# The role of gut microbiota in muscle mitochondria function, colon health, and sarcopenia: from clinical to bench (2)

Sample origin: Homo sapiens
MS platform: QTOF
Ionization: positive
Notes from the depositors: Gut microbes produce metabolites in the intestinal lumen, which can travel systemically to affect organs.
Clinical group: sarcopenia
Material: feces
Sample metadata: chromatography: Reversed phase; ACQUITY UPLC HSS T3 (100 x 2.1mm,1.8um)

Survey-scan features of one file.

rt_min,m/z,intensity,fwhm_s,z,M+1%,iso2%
4.68,183.079,1.1e3,3,-,-,-
4.68,939.042,8.0e2,3,2,88,-
4.68,205.060,7.7e2,2,-,-,-
4.68,630.388,4.4e2,4,3,95,-
4.68,99.980,3.4e2,4,-,-,-
4.68,187.064,3.3e2,3,-,-,-
4.69,936.564,1.0e3,4,2,90,-
4.70,155.047,6.2e2,2,-,-,-
4.71,958.577,5.0e2,6,2,96,-
4.72,961.052,3.7e2,6,-,-,-
4.72,315.136,7.3e2,7,2,46,-
4.73,595.341,1.3e3,9,1,33,-
4.74,267.121,5.6e2,3,-,-,-
4.75,341.147,1.0e3,3,-,-,-
4.75,357.116,3.2e2,2,-,-,-
4.75,980.589,3.0e2,5,-,-,-
4.76,635.280,4.8e2,6,-,-,-
4.80,321.178,4.3e2,2,-,-,-
4.80,276.171,3.9e2,3,-,-,-
4.81,455.158,6.1e2,3,-,-,-
4.82,753.472,4.4e2,2,-,-,-
4.82,301.154,3.2e2,4,-,-,-
4.82,114.948,3.0e2,3,-,-,-
4.82,701.238,8.3e2,2,-,-,-
4.82,378.088,8.1e2,3,-,-,-
4.82,658.288,5.5e2,2,-,-,-
4.82,229.108,3.9e2,2,-,-,-
4.82,336.122,3.6e2,4,-,-,-
4.83,502.252,3.5e2,2,-,-,-
4.86,775.483,4.1e2,2,-,-,-
4.87,418.212,3.6e2,5,-,-,-
4.87,181.123,3.2e2,5,-,-,-
4.87,347.182,2.9e2,5,-,-,-
4.88,251.163,3.1e2,4,-,-,-
4.88,130.159,2.9e2,2,-,-,-
4.88,342.227,2.8e2,4,-,-,-
4.88,253.142,2.6e2,3,-,-,-
4.89,453.143,1.1e3,3,-,-,-
4.91,472.243,6.2e2,5,-,-,-
4.91,819.507,4.2e2,2,-,-,-
